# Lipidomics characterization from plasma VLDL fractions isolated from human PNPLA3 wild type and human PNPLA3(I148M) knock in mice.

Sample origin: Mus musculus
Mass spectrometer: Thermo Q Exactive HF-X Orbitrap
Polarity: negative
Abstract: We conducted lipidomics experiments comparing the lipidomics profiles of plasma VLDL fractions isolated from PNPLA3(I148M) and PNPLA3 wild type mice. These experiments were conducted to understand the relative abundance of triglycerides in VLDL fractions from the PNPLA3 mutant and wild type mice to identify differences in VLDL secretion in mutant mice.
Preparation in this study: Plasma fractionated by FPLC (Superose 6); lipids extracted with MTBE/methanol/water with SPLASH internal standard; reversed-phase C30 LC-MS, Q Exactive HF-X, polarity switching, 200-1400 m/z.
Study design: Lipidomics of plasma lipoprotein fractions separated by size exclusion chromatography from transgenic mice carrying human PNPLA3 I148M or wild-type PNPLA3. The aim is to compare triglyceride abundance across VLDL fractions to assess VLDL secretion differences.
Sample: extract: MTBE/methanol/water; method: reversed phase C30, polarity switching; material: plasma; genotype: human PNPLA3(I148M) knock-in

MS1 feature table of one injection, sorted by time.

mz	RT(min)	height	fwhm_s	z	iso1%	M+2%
231.0483	8.51	6.7e4	13	-	-	-
249.2140	8.52	9.7e4	22	-	-	-
249.1167	8.54	6.6e4	8	-	-	-
605.4075	8.57	1.0e5	5	-	-	-
243.0604	8.57	8.7e4	50	-	-	-
393.9431	8.57	8.0e4	7	-	-	-
250.9806	8.61	6.8e4	7	-	-	-
607.8526	8.64	6.6e4	9	-	-	-
424.8889	8.65	1.0e5	12	-	-	-
267.0680	8.67	8.4e4	11	-	-	-
248.9374	8.68	1.4e5	15	-	-	-
658.8193	8.70	9.3e4	12	-	-	-
201.0988	8.70	8.5e4	85	-	-	-
249.0020	8.74	2.9e5	27	-	-	-
224.9772	8.76	1.4e5	27	-	-	-
472.9359	8.76	9.5e4	21	-	-	-
369.8784	8.76	9.2e4	12	-	-	-
514.8937	8.79	8.1e4	60	-	-	-
814.6019	8.80	7.0e4	20	-	-	-
243.0605	8.82	7.5e4	27	-	-	-
256.9555	8.82	6.7e4	36	-	-	-
534.9319	8.83	6.8e4	10	-	-	-
248.9448	8.85	3.1e5	24	-	-	-
249.9639	8.85	8.1e4	12	-	-	-
267.0679	8.85	7.2e4	5	-	-	-
248.7300	8.86	1.3e5	61	-	-	-
210.8838	8.86	1.3e5	8	-	-	-
212.8817	8.86	9.4e4	9	-	-	-
236.9298	8.88	9.9e4	21	-	-	-
250.1608	8.88	9.9e4	14	-	-	-
325.1844	8.88	8.7e4	27	-	-	-
359.1082	8.89	7.7e4	30	-	-	-
262.9895	8.94	8.9e4	16	-	-	-
249.2195	8.94	6.8e4	22	-	-	-
353.9549	8.95	7.0e4	12	-	-	-
376.0679	8.97	6.7e4	22	-	-	-
304.9144	8.98	8.5e4	5	-	-	-
267.0679	8.99	6.6e4	12	-	-	-
249.2138	9.01	9.5e4	39	-	-	-
311.1691	9.02	8.4e4	20	-	-	-
201.0989	9.04	8.9e4	12	-	-	-
534.9315	9.04	6.9e4	8	-	-	-
762.5362	9.05	1.2e5	6	-	-	-
294.9540	9.07	6.7e4	13	-	-	-
236.9298	9.08	8.6e4	6	-	-	-
262.9897	9.08	8.1e4	12	-	-	-
247.7945	9.11	8.1e4	56	-	-	-
224.9763	9.14	1.4e5	27	-	-	-
844.9485	9.14	6.8e4	6	-	-	-
362.9413	9.17	7.2e4	6	-	-	-
219.0983	9.20	6.8e4	4	-	-	-
242.1765	9.22	7.1e4	9	-	-	-
424.8887	9.23	1.0e5	17	-	-	-
616.8701	9.23	7.3e4	21	-	-	-
253.1451	9.23	6.7e4	19	-	-	-
838.9488	9.25	7.8e4	83	-	-	-
472.9361	9.25	6.5e4	9	-	-	-
236.9297	9.26	1.0e5	4	-	-	-
369.8785	9.26	8.2e4	17	-	-	-
500.9062	9.26	7.4e4	31	-	-	-
384.9484	9.28	6.7e4	11	-	-	-
244.1138	9.29	9.1e4	14	-	-	-
325.1844	9.30	8.6e4	41	-	-	-
446.9063	9.32	1.4e5	10	-	-	-
652.8286	9.32	1.0e5	32	-	-	-
207.9309	9.36	2.8e5	4	-	-	-
250.9805	9.36	1.3e5	24	-	-	-
362.8760	9.36	1.2e5	26	-	-	-
250.1605	9.36	1.1e5	38	-	-	-
249.0088	9.38	1.9e5	7	-	-	-
249.1168	9.38	9.5e4	16	-	-	-
224.9784	9.39	1.4e5	8	-	-	-
384.9486	9.39	7.7e4	4	-	-	-
243.0605	9.41	8.7e4	36	-	-	-
353.9550	9.41	7.8e4	17	-	-	-
372.1275	9.41	6.6e4	18	-	-	-
586.8374	9.42	8.7e4	6	-	-	-
212.8816	9.44	1.4e5	16	-	-	-
267.0680	9.45	7.5e4	33	-	-	-
210.8838	9.48	1.6e5	9	-	-	-
249.2136	9.48	7.6e4	6	-	-	-
376.0679	9.48	7.1e4	11	-	-	-
582.9088	9.53	7.4e4	33	-	-	-
372.1140	9.54	8.2e4	19	-	-	-
346.9973	9.54	7.2e4	65	-	-	-
225.9081	9.54	6.8e4	9	-	-	-
212.9790	9.56	1.0e5	31	-	-	-
242.1765	9.56	8.1e4	12	-	-	-
579.3908	9.59	1.1e5	7	-	-	-
554.8740	9.59	8.0e4	8	-	-	-
262.9895	9.60	8.7e4	45	-	-	-
249.0020	9.61	2.5e5	7	-	-	-
230.0415	9.61	7.1e4	35	-	-	-
362.9413	9.61	6.7e4	14	-	-	-
301.5248	9.63	7.4e4	19	-	-	-
224.9773	9.64	1.3e5	11	-	-	-
343.1240	9.64	7.6e4	9	-	-	-
248.7304	9.67	1.2e5	31	-	-	-
248.8268	9.67	9.4e4	25	-	-	-
747.6172	9.70	8.7e4	29	-	-	-
472.9360	9.72	8.1e4	61	-	-	-
212.9649	9.73	7.3e4	47	-	-	-
212.9106	9.76	1.5e5	20	-	-	-
624.8589	9.78	9.3e4	47	-	-	-
253.1449	9.78	9.0e4	44	-	-	-
367.1349	9.78	7.2e4	16	-	-	-
250.9805	9.79	6.9e4	4	-	-	-
249.0097	9.81	1.6e5	15	-	-	-
224.9734	9.81	1.3e5	13	-	-	-
301.5246	9.82	6.6e4	9	-	-	-
245.9889	9.84	8.7e4	23	-	-	-
640.8096	9.84	8.5e4	18	-	-	-
500.9068	9.85	7.2e4	10	-	-	-
331.9730	9.87	1.2e5	34	-	-	-
208.0725	9.88	9.5e4	48	-	-	-
304.9143	9.88	7.8e4	12	-	-	-
552.9429	9.90	7.5e4	14	-	-	-
248.9368	9.91	1.4e5	17	-	-	-
353.9545	9.91	7.1e4	12	-	-	-
219.0985	9.91	6.8e4	9	-	-	-
369.8782	9.93	8.2e4	10	-	-	-
726.6460	9.96	9.3e4	43	-	-	-
446.3774	9.96	6.9e4	5	-	-	-
210.8838	9.97	1.1e5	7	-	-	-
482.9575	9.97	9.5e4	14	-	-	-
242.1765	9.97	8.1e4	19	-	-	-
249.1177	10.03	1.1e5	96	-	-	-
534.9310	10.06	7.9e4	12	-	-	-
330.1119	10.08	7.2e4	11	-	-	-
280.0898	10.09	9.1e4	11	-	-	-
514.8936	10.12	1.1e5	75	-	-	-
248.8264	10.12	7.7e4	11	-	-	-
552.9425	10.12	7.5e4	22	-	-	-
353.9547	10.12	7.5e4	9	-	-	-
230.0414	10.12	6.9e4	7	-	-	-
299.9193	10.12	6.8e4	6	-	-	-
224.9726	10.14	1.4e5	10	-	-	-
231.0483	10.14	8.2e4	30	-	-	-
249.2145	10.15	8.1e4	16	-	-	-
384.9484	10.15	8.1e4	20	-	-	-
237.0757	10.15	7.5e4	55	-	-	-
210.8839	10.16	1.2e5	4	-	-	-
310.9313	10.19	2.0e5	10	-	-	-
346.9974	10.21	9.3e4	48	-	-	-
582.9094	10.21	8.0e4	8	-	-	-
262.9896	10.22	7.4e4	23	-	-	-
500.9069	10.22	7.2e4	14	-	-	-
248.8314	10.24	9.8e4	17	-	-	-
747.6174	10.24	9.4e4	22	-	-	-
250.9806	10.25	8.8e4	7	-	-	-
701.5856	10.27	3.0e5	33	-	-	-
466.9446	10.28	8.8e4	22	-	-	-
247.7941	10.28	6.5e4	11	-	-	-
719.5359	10.30	1.3e5	13	-	-	-
702.5883	10.31	1.9e5	21	-	-	-
769.5721	10.31	1.5e5	22	-	-	-
248.7298	10.31	1.3e5	12	-	-	-
362.9414	10.33	8.5e4	9	-	-	-
233.9309	10.37	1.8e5	14	-	-	-
212.8818	10.37	1.3e5	6	-	-	-
249.9641	10.37	8.2e4	4	-	-	-
424.8888	10.37	8.0e4	13	-	-	-
242.1765	10.39	8.2e4	38	-	-	-
822.5298	10.39	7.1e4	5	-	-	-
372.1274	10.43	8.1e4	20	-	-	-
824.5464	10.44	2.1e5	11	1	53	-
482.9575	10.44	9.8e4	36	-	-	-
325.1844	10.44	9.0e4	29	-	-	-
245.9889	10.44	7.6e4	11	-	-	-
253.1448	10.44	7.2e4	16	-	-	-
384.9484	10.46	6.5e4	10	-	-	-
248.8271	10.47	1.0e5	26	-	-	-
357.0642	10.47	9.5e4	18	-	-	-
590.8976	10.47	7.0e4	11	-	-	-
250.9805	10.49	9.7e4	20	-	-	-
250.1606	10.50	9.7e4	142	-	-	-
247.7946	10.50	9.3e4	96	-	-	-
756.9459	10.50	7.4e4	6	-	-	-
455.1517	10.52	7.9e4	9	-	-	-
814.6025	10.52	7.8e4	8	-	-	-
249.9640	10.53	9.5e4	7	-	-	-
299.0979	10.55	8.5e4	48	-	-	-
414.1247	10.55	7.6e4	11	-	-	-
500.9062	10.56	8.0e4	19	-	-	-
369.1029	10.58	6.7e4	7	-	-	-
898.5623	10.59	2.0e5	9	1	66	-
624.8597	10.61	9.2e4	29	-	-	-
357.1163	10.61	7.9e4	17	-	-	-
552.9421	10.61	7.8e4	16	-	-	-
638.8132	10.61	6.7e4	9	-	-	-
514.8939	10.62	1.0e5	34	-	-	-
226.9655	10.64	1.2e5	39	-	-	-
456.8982	10.64	6.9e4	9	-	-	-
568.8929	10.65	1.1e5	31	-	-	-
367.1350	10.67	8.6e4	32	-	-	-
610.8428	10.68	8.5e4	49	-	-	-
384.9485	10.68	7.9e4	56	-	-	-
249.9640	10.68	7.5e4	4	-	-	-
838.9487	10.70	8.6e4	48	-	-	-
540.8573	10.71	9.9e4	22	-	-	-
642.8071	10.71	7.2e4	4	-	-	-
369.8786	10.75	7.2e4	7	-	-	-
727.6008	10.77	1.0e5	29	-	-	-
452.9234	10.77	1.0e5	10	-	-	-
249.2142	10.80	9.8e4	6	-	-	-
325.1845	10.80	9.6e4	8	-	-	-
616.8706	10.80	9.3e4	13	-	-	-
798.5293	10.80	7.2e4	10	-	-	-
249.0020	10.81	2.7e5	27	-	-	-
248.7296	10.81	1.1e5	6	-	-	-
294.9539	10.84	7.5e4	11	-	-	-
231.0486	10.86	6.7e4	19	-	-	-
237.0757	10.87	7.6e4	6	-	-	-
550.8803	10.90	1.2e5	57	-	-	-
640.8102	10.90	9.8e4	34	-	-	-
472.9361	10.90	6.9e4	27	-	-	-
253.1449	10.92	9.4e4	27	-	-	-
311.1692	10.92	8.2e4	74	-	-	-
652.4567	10.93	1.0e5	11	-	-	-
224.9733	10.95	1.2e5	23	-	-	-
747.6177	10.95	7.7e4	14	-	-	-
316.9484	10.96	1.9e5	48	-	-	-
376.0680	10.96	8.2e4	61	-	-	-
280.0898	10.96	7.6e4	19	-	-	-
224.9697	10.97	1.4e5	14	-	-	-
540.8578	10.99	7.9e4	12	-	-	-
500.9069	10.99	7.8e4	8	-	-	-
362.8763	10.99	7.0e4	13	-	-	-
249.9637	11.00	1.1e5	5	-	-	-
774.5303	11.02	2.4e5	8	1	43	-
372.1277	11.02	6.9e4	6	-	-	-
236.9298	11.03	1.0e5	19	-	-	-
242.1766	11.03	7.3e4	17	-	-	-
248.8291	11.05	9.5e4	6	-	-	-
818.5565	11.05	7.0e4	5	-	-	-
881.5195	11.09	2.0e5	8	1	45	-
350.8676	11.12	2.9e5	14	-	-	-
248.8264	11.12	9.8e4	23	-	-	-
814.6024	11.14	7.6e4	4	-	-	-
249.9635	11.17	1.0e5	8	-	-	-
455.1521	11.20	8.2e4	52	-	-	-
514.9209	11.21	6.8e4	5	-	-	-
210.8839	11.23	1.8e5	7	-	-	-
212.8816	11.23	1.0e5	8	-	-	-
848.5469	11.24	1.8e5	10	1	61	-
568.8930	11.24	1.2e5	37	-	-	-
616.8702	11.24	9.1e4	35	-	-	-
582.9091	11.24	9.0e4	95	-	-	-
242.1765	11.24	8.9e4	25	-	-	-
248.7296	11.25	1.1e5	7	-	-	-
500.9068	11.25	7.7e4	16	-	-	-
836.5462	11.28	1.6e5	10	1	46	-
396.8916	11.28	9.7e4	50	-	-	-
245.9890	11.28	8.7e4	11	-	-	-
300.0815	11.28	8.0e4	29	-	-	-
472.9359	11.28	6.7e4	22	-	-	-
534.9316	11.31	9.9e4	38	-	-	-
249.0233	11.33	2.0e5	15	-	-	-
918.5501	11.33	9.9e4	7	-	-	-
357.1164	11.33	9.1e4	35	-	-	-
466.9448	11.33	6.7e4	19	-	-	-
778.5704	11.34	1.5e5	8	-	-	-
397.3691	11.34	6.7e4	12	-	-	-
576.8829	11.36	7.3e4	17	-	-	-
735.5836	11.36	7.1e4	8	-	-	-
590.8980	11.40	6.6e4	14	-	-	-
287.0696	11.42	9.7e4	34	-	-	-
562.8746	11.43	2.5e5	8	-	-	-
218.0781	11.43	6.9e4	6	-	-	-
280.0899	11.45	1.1e5	26	-	-	-
249.2143	11.46	1.0e5	11	-	-	-
357.0644	11.46	1.0e5	65	-	-	-
500.9069	11.46	7.0e4	15	-	-	-
224.9699	11.47	1.4e5	49	-	-	-
248.7295	11.47	1.3e5	11	-	-	-
763.5617	11.47	1.2e5	9	-	-	-
439.4161	11.47	7.8e4	9	-	-	-
458.8949	11.47	7.4e4	21	-	-	-
507.2078	11.47	7.3e4	17	-	-	-
658.8197	11.47	7.1e4	23	-	-	-
355.0875	11.49	8.4e4	33	-	-	-
638.8137	11.49	7.2e4	12	-	-	-
456.8980	11.50	7.6e4	19	-	-	-
621.8685	11.50	6.9e4	11	-	-	-
642.8072	11.53	8.6e4	47	-	-	-
369.1031	11.53	8.5e4	44	-	-	-
208.0725	11.53	7.3e4	24	-	-	-
895.5527	11.55	9.2e4	6	-	-	-
640.8102	11.56	8.2e4	48	-	-	-
249.9639	11.58	1.3e5	12	-	-	-
770.9616	11.58	7.8e4	13	-	-	-
249.0021	11.59	3.0e5	42	-	-	-
242.9436	11.59	3.0e5	202	-	-	-
201.0989	11.59	1.1e5	53	-	-	-
894.5504	11.59	1.0e5	11	-	-	-
346.9974	11.61	9.6e4	6	-	-	-
315.0819	11.61	7.4e4	15	-	-	-
514.9217	11.61	7.4e4	18	-	-	-
472.9365	11.64	8.5e4	19	-	-	-
248.8303	11.65	8.7e4	19	-	-	-
224.9663	11.67	1.2e5	21	-	-	-
245.9890	11.68	8.0e4	11	-	-	-
812.5462	11.69	1.4e5	11	1	47	-
249.1176	11.69	9.6e4	89	-	-	-
243.0604	11.69	8.5e4	48	-	-	-
658.8193	11.69	6.9e4	7	-	-	-
814.6022	11.71	8.2e4	32	-	-	-
278.1111	11.71	7.9e4	22	-	-	-
314.9093	11.72	1.2e5	34	-	-	-
540.8580	11.74	1.0e5	29	-	-	-
384.9483	11.74	8.0e4	23	-	-	-
876.5762	11.75	8.2e4	10	-	-	-
237.0757	11.77	9.8e4	41	-	-	-
346.9973	11.77	9.3e4	6	-	-	-
353.9548	11.77	8.2e4	7	-	-	-
301.5256	11.77	7.0e4	4	-	-	-
838.5610	11.81	9.0e4	10	-	-	-
840.9466	11.83	8.2e4	5	-	-	-
257.9395	11.84	1.7e5	30	-	-	-
756.9451	11.84	7.5e4	41	-	-	-
248.8959	11.86	2.9e5	5	-	-	-
884.5389	11.86	9.3e4	8	-	-	-
590.8979	11.86	8.4e4	21	-	-	-
315.0819	11.86	6.8e4	11	-	-	-
602.8540	11.86	6.8e4	18	-	-	-
789.5496	11.87	1.8e5	11	-	-	-
280.0899	11.87	7.8e4	17	-	-	-
230.0414	11.89	8.6e4	103	-	-	-
472.9361	11.89	6.8e4	9	-	-	-
350.8674	11.90	3.1e5	4	-	-	-
262.9896	11.92	8.1e4	16	-	-	-
384.9359	11.96	2.5e5	93	-	-	-
721.5870	11.97	1.6e5	10	-	-	-
747.6126	11.99	2.0e5	12	-	-	-
624.8592	11.99	1.2e5	24	-	-	-
720.5915	12.00	1.7e5	10	-	-	-
838.9489	12.00	8.3e4	58	-	-	-
249.9640	12.02	1.5e5	26	-	-	-
812.6288	12.02	8.8e4	12	-	-	-
249.0019	12.05	2.2e5	10	-	-	-
242.1765	12.05	9.2e4	22	-	-	-
248.8295	12.05	9.0e4	13	-	-	-
606.8493	12.06	2.8e5	22	-	-	-
608.8465	12.06	2.0e5	30	-	-	-
552.9429	12.06	1.5e5	15	-	-	-
576.8826	12.06	8.4e4	15	-	-	-
299.9194	12.06	8.3e4	7	-	-	-
414.1247	12.06	7.9e4	12	-	-	-
325.1845	12.06	7.0e4	31	-	-	-
413.0908	12.06	6.9e4	6	-	-	-
570.8907	12.08	2.7e5	22	-	-	-
618.8676	12.08	2.3e5	22	-	-	-
584.9064	12.08	2.3e5	19	-	-	-
610.8433	12.08	1.5e5	11	-	-	-
554.9396	12.08	7.7e4	10	-	-	-
315.0820	12.08	7.7e4	11	-	-	-
814.5618	12.09	2.2e5	11	-	-	-
687.5442	12.09	1.9e5	7	1	44	-
859.5354	12.09	1.7e5	6	1	72	-
538.9267	12.09	1.6e5	18	-	-	-
640.8101	12.09	1.2e5	21	-	-	-
540.9239	12.09	1.1e5	12	-	-	-
760.5590	12.09	9.9e4	6	-	-	-
854.5750	12.10	2.3e5	10	-	-	-
933.5746	12.10	1.6e5	8	-	-	-
397.3691	12.10	7.6e4	14	-	-	-
213.1425	12.10	7.3e4	6	-	-	-
345.9831	12.10	6.7e4	5	-	-	-
248.9408	12.12	3.0e5	7	-	-	-
253.1446	12.12	2.3e5	39	-	-	-
582.9096	12.12	1.2e5	16	-	-	-
986.5364	12.13	2.9e5	11	1	71	-
536.9294	12.13	1.9e5	11	-	-	-
701.5855	12.13	1.2e5	24	-	-	-
425.4006	12.13	1.1e5	41	-	-	-
248.8263	12.13	8.5e4	9	-	-	-
842.5341	12.13	7.6e4	7	-	-	-
851.0071	12.13	7.1e4	3	-	-	-
212.6466	12.15	2.3e5	9	-	-	-
840.5338	12.15	2.0e5	10	-	-	-
212.8911	12.15	1.8e5	10	-	-	-
574.8850	12.15	1.8e5	19	-	-	-
212.8973	12.15	1.3e5	10	-	-	-
883.5390	12.15	1.2e5	9	-	-	-
652.8291	12.15	1.2e5	41	-	-	-
1048.5071	12.15	9.2e4	10	-	-	-
245.9890	12.15	8.6e4	11	-	-	-
934.5772	12.15	8.5e4	7	-	-	-
616.8706	12.15	8.4e4	19	-	-	-
790.5380	12.16	2.6e5	9	1	79	24
753.5434	12.16	1.9e5	10	1	49	-
770.9621	12.16	1.9e5	15	-	-	-
980.5201	12.16	1.5e5	10	1	56	-
844.9492	12.16	1.4e5	21	-	-	-
732.6262	12.16	1.2e5	26	-	-	-
634.8813	12.16	9.9e4	10	-	-	-
230.0977	12.16	9.9e4	18	-	-	-
751.5348	12.16	6.8e4	3	-	-	-
550.9456	12.18	1.9e5	13	-	-	-
750.5312	12.18	8.3e4	6	-	-	-
